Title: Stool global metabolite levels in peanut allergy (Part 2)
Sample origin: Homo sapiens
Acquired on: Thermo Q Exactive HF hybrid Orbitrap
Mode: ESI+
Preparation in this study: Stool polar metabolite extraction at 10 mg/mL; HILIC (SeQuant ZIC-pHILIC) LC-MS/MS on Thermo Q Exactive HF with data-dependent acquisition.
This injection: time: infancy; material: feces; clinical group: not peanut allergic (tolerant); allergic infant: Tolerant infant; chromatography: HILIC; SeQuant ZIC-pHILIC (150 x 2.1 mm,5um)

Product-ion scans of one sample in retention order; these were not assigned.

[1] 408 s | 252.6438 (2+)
Mass | norm. int.
60.0817 | 0.158
78.4833 | 0.042
79.0550 | 0.100
81.0706 | 0.137
85.0291 | 0.543
86.0324 | 0.109
88.0402 | 0.042
93.0704 | 0.105
105.0008 | 0.096
122.0272 | 0.045
149.0983 | 0.095
154.2676 | 0.048
155.0986 | 0.117
161.6045 | 0.163
162.1054 | 0.383
163.1143 | 0.043
182.6289 | 0.195
183.1296 | 1.000
284.1850 | 0.048
285.1886 | 0.045
300.3210 | 0.096
325.2192 | 0.122
338.2317 | 0.044
339.2350 | 0.142

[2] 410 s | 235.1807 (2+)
Mass | norm. int.
58.0660 | 0.060
86.0971 | 1.000
235.1806 | 0.474

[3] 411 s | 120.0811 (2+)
Mass | norm. int.
74.0608 | 0.016
91.0548 | 0.047
93.0704 | 0.063
95.0497 | 0.033
103.0547 | 0.367
120.0811 | 1.000

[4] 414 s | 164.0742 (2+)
Mass | norm. int.
60.0453 | 0.056
61.0115 | 0.300
70.0659 | 0.820
87.0269 | 0.079
88.0397 | 0.067
104.0709 | 0.054
116.0710 | 0.336
118.0688 | 0.861
122.0812 | 0.057
133.0319 | 1.000
146.0812 | 0.154
164.0738 | 0.766

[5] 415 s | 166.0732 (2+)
Mass | norm. int.
103.0547 | 0.158
120.0811 | 1.000
166.0724 | 0.257

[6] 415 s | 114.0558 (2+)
Mass | norm. int.
55.0187 | 0.118
68.0502 | 0.109
72.0451 | 0.542
86.0719 | 1.000
104.0823 | 0.097

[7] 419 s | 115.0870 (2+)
Mass | norm. int.
70.0659 | 1.000
97.0764 | 0.058
115.0869 | 0.249

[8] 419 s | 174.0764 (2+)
Mass | norm. int.
56.0504 | 0.048
68.0502 | 0.050
70.0662 | 0.114
82.0658 | 0.294
84.0451 | 0.264
86.0607 | 0.060
110.0607 | 0.086
110.0970 | 0.075
114.0551 | 0.076
128.0708 | 0.423
128.1073 | 0.222
156.0114 | 0.047
156.0656 | 1.000
156.1018 | 0.150
174.0763 | 0.542

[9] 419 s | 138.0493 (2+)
Mass | norm. int.
55.0300 | 0.016
56.0333 | 0.005
82.0406 | 0.013
83.0440 | 0.013
94.0404 | 0.018
95.0373 | 0.014
95.0439 | 0.032
96.0450 | 0.021
107.8786 | 0.005
110.0351 | 0.030
111.0321 | 0.013
111.0390 | 0.081
120.0395 | 0.083
138.0502 | 1.000

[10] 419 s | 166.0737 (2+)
Mass | norm. int.
103.0547 | 0.161
120.0811 | 1.000
166.0723 | 0.078

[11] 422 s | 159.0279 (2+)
Mass | norm. int.
55.0187 | 0.038
70.0659 | 0.643
71.0498 | 0.039
77.9437 | 0.028
81.0705 | 0.026
81.3124 | 0.028
85.2582 | 0.031
95.0861 | 0.032
97.0653 | 0.437
113.0791 | 0.094
114.0910 | 0.036
115.0704 | 0.066
141.0913 | 0.310
159.0278 | 1.000

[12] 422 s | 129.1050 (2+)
Mass | norm. int.
98.0782 | 0.045
100.0939 | 0.061
101.0697 | 0.029
111.0815 | 0.310
129.1048 | 1.000

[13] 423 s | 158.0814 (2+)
Mass | norm. int.
58.0660 | 0.071
60.0453 | 0.155
68.0502 | 0.229
70.0660 | 0.158
71.0499 | 0.485
84.0451 | 0.048
84.0814 | 0.128
88.0763 | 0.321
94.0654 | 0.062
98.0605 | 0.070
112.0760 | 1.000
114.0665 | 0.890
116.0709 | 0.996
130.0863 | 0.076
140.0703 | 0.132
158.0810 | 0.574

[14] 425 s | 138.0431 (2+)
Mass | norm. int.
55.0300 | 0.162
82.0408 | 0.151
83.0378 | 0.090
83.0441 | 0.199
94.0408 | 0.167
95.0376 | 0.124
95.0441 | 0.555
110.0354 | 0.379
111.0321 | 0.141
111.0391 | 0.903
120.0395 | 1.000

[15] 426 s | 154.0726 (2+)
Mass | norm. int.
110.0355 | 0.059
110.0604 | 0.146
137.0459 | 1.000

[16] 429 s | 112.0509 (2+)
Mass | norm. int.
68.0502 | 0.010
69.0456 | 0.052
86.1799 | 0.008
94.0404 | 0.022
95.0246 | 0.196
95.0609 | 0.048
112.0510 | 1.000

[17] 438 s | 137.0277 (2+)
Mass | norm. int.
55.0187 | 0.185
55.0299 | 0.137
65.0065 | 0.074
67.0300 | 0.063
73.0292 | 0.169
82.0406 | 0.216
94.0406 | 0.508
110.0353 | 1.000
119.0355 | 0.874

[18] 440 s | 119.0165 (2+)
Mass | norm. int.
55.0187 | 1.000
119.0164 | 0.170

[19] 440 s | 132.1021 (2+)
Mass | norm. int.
86.0971 | 1.000
115.0393 | 0.188
132.1020 | 0.052

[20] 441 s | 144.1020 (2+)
Mass | norm. int.
58.0660 | 0.079
70.0659 | 0.007
72.0814 | 0.006
84.0814 | 0.073
98.0604 | 0.022
98.0968 | 0.014
102.0555 | 0.012
144.1020 | 1.000

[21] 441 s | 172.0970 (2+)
Mass | norm. int.
68.0502 | 0.330
99.0685 | 0.045
114.0553 | 1.000
172.0972 | 0.152

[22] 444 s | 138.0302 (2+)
Mass | norm. int.
55.0187 | 0.350
56.0220 | 0.541
65.0063 | 0.282
73.0292 | 0.330
74.0324 | 0.530
77.5108 | 0.083
77.5230 | 0.064
82.0407 | 0.094
83.0438 | 0.100
84.7570 | 0.067
84.8094 | 0.070
84.8155 | 0.069
93.0277 | 0.075
94.0408 | 0.117
95.0378 | 0.143
95.0437 | 0.463
96.2324 | 0.066
110.0359 | 0.340
111.0390 | 0.861
119.7836 | 0.065
120.0192 | 0.293
120.0395 | 1.000
159.0709 | 0.062

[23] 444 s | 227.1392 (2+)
Mass | norm. int.
55.0188 | 0.059
84.0814 | 1.000
107.0858 | 0.073
163.1113 | 0.090
167.1067 | 0.043
169.0860 | 0.454
181.1226 | 0.057
181.1356 | 0.042
191.1069 | 0.047
227.1395 | 0.503

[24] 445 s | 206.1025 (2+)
Mass | norm. int.
55.0553 | 0.083
56.0504 | 0.083
60.0455 | 0.062
72.0454 | 0.080
83.0499 | 0.091
90.0555 | 0.402
100.0764 | 0.066
101.0606 | 0.073
116.0349 | 0.074
128.0708 | 0.147
142.0863 | 0.392
146.0812 | 0.603
160.0976 | 0.114
170.0816 | 0.248
188.0919 | 1.000
206.1026 | 0.593

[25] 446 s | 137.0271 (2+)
Mass | norm. int.
55.0187 | 1.000
65.0064 | 0.476
73.0292 | 0.986
82.0406 | 0.142
94.0405 | 0.275
110.0353 | 0.600
119.0164 | 0.569
119.0354 | 0.560

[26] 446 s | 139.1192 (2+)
Mass | norm. int.
55.0187 | 0.158
67.0022 | 0.081
73.0292 | 0.137
81.0455 | 0.162
92.1109 | 1.000
121.0125 | 0.069
122.0715 | 0.128
139.1188 | 0.052

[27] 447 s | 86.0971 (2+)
Mass | norm. int.
56.4873 | 0.044
58.0662 | 0.042
58.9350 | 0.040
69.0709 | 0.084
71.1748 | 0.052
71.1841 | 0.050
74.2207 | 0.046
74.2341 | 0.059
74.2571 | 0.052
75.4593 | 0.045
77.3525 | 0.041
77.4718 | 0.045
77.4902 | 0.057
77.4953 | 0.074
77.5003 | 0.044
77.5121 | 0.078
77.5185 | 0.041
80.9761 | 0.093
80.9817 | 0.046
80.9941 | 0.055
86.0971 | 1.000
88.6799 | 0.055
88.6862 | 0.053
88.6997 | 0.079
88.7074 | 0.049
92.9582 | 0.077
92.9800 | 0.042
97.5462 | 0.071
102.5073 | 0.050

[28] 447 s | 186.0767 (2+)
Mass | norm. int.
55.0551 | 0.092
69.0455 | 0.075
72.0452 | 0.085
82.0658 | 0.297
87.0559 | 0.448
94.0656 | 0.069
109.0528 | 0.194
115.0505 | 0.138
122.0603 | 0.931
125.0468 | 0.101
126.0663 | 0.088
128.0708 | 1.000
138.0549 | 0.375
140.0817 | 0.238
150.0547 | 0.253
158.0925 | 0.214
168.0640 | 0.428
168.0773 | 0.122

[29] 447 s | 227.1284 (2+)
Mass | norm. int.
55.0187 | 0.064
84.0814 | 1.000
107.0859 | 0.096
151.0755 | 0.041
163.1117 | 0.100
167.1067 | 0.056
169.0860 | 0.506
181.1194 | 0.060
191.1063 | 0.042

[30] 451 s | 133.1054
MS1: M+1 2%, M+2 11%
Mass | norm. int.
86.0971 | 0.226
87.1003 | 1.000
133.1057 | 0.085
